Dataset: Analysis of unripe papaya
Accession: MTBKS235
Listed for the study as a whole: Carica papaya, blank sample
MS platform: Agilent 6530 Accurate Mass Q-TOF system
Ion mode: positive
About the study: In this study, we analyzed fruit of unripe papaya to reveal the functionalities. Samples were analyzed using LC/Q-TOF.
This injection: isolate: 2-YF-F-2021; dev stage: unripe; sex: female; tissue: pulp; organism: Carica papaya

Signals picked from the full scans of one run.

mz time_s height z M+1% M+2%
452.325 2093 1.9e3 - - -
172.097 2093 2.4e3 - - -
448.358 2093 1.6e3 - - -
226.180 2094 1.5e3 - - -
228.195 2095 3.2e3 1 20 -
438.376 2095 3.6e3 - - -
256.261 2096 4.8e3 - - -
477.365 2097 1.6e3 - - -
457.273 2098 1.5e3 - - -
452.329 2098 1.6e3 - - -
392.286 2098 1.6e3 - - -
488.394 2098 1.6e3 - - -
151.096 2099 1.8e3 - - -
421.321 2100 2.2e3 - - -
333.299 2100 1.7e3 1 33 -
427.372 2100 1.9e3 1 40 -
394.349 2101 4.1e3 - - -
312.360 2101 2.6e3 - - -
449.337 2101 1.5e3 - - -
450.354 2101 2.7e3 - - -
366.405 2101 1.8e3 - - -
449.332 2101 1.4e3 - - -
441.300 2101 1.8e3 - - -
452.325 2102 2.1e3 - - -
171.147 2103 2.8e3 - - -
350.324 2103 5.2e3 1 25 -
306.297 2104 2.3e3 - - -
759.216 2104 1.9e3 - - -
619.460 2104 1.4e3 - - -
107.070 2105 3.3e3 - - -
488.389 2105 1.9e3 - - -
289.270 2105 2.3e3 - - -
261.110 2106 1.7e3 - - -
130.051 2106 1.5e3 - - -
112.085 2106 1.5e3 - - -
193.143 2106 1.4e3 - - -
760.215 2106 1.8e3 - - -
776.573 2106 2.4e3 - - -
130.158 2108 2.1e3 - - -
359.041 2108 1.7e3 - - -
